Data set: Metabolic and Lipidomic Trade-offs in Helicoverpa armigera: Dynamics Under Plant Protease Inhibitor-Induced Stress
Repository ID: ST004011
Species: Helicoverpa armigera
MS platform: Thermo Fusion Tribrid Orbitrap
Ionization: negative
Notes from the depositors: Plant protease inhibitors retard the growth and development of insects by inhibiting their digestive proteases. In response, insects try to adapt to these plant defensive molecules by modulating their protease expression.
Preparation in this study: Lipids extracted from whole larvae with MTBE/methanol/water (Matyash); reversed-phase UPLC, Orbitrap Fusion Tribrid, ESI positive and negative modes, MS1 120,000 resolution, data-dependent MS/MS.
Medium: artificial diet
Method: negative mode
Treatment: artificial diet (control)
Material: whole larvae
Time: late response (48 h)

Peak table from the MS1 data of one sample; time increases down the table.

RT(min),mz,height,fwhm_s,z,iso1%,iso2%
2.05,878.253,9.7e3,12,-,-,-
2.05,561.161,9.1e3,12,-,-,-
2.08,639.277,3.7e4,14,1,28,-
2.08,383.184,2.8e4,12,-,-,-
2.08,440.151,2.5e4,14,-,-,-
2.08,654.225,1.8e4,14,-,-,-
2.08,270.779,1.4e4,66,-,-,-
2.08,451.172,1.3e4,11,-,-,-
2.08,325.196,1.0e4,12,-,-,-
2.08,567.178,1.0e4,12,-,-,-
2.08,322.914,9.5e3,14,-,-,-
2.08,687.389,9.0e3,12,-,-,-
2.11,316.948,4.8e4,21,-,-,-
2.11,452.923,3.2e4,16,-,-,-
2.11,438.135,1.9e4,11,-,-,-
2.11,394.891,1.9e4,18,-,-,-
2.11,242.944,1.4e4,18,-,-,-
2.11,400.909,1.3e4,14,-,-,-
2.11,393.138,1.3e4,9,-,-,-
2.11,416.292,1.2e4,11,-,-,-
2.11,409.146,1.1e4,7,-,-,-
2.11,587.241,1.0e4,12,-,-,-
2.11,362.941,9.4e3,14,-,-,-
2.11,519.159,9.0e3,9,-,-,-
2.14,496.268,8.6e4,12,1,31,-
2.14,433.236,8.3e4,11,1,22,-
2.14,378.918,3.7e4,16,-,-,-
2.14,248.960,3.7e4,20,-,-,-
2.14,461.159,3.5e4,11,1,27,-
2.14,384.935,3.5e4,20,-,-,-
2.14,529.147,2.7e4,9,-,-,-
2.14,446.906,2.5e4,16,-,-,-
2.14,310.931,2.5e4,18,-,-,-
2.14,520.910,2.0e4,14,-,-,-
2.14,468.897,1.7e4,18,-,-,-
2.14,467.338,1.6e4,14,1,30,-
2.14,514.894,1.5e4,20,-,-,-
2.14,462.879,1.4e4,18,-,-,-
2.14,597.134,1.4e4,9,-,-,-
2.14,422.140,1.4e4,11,-,-,-
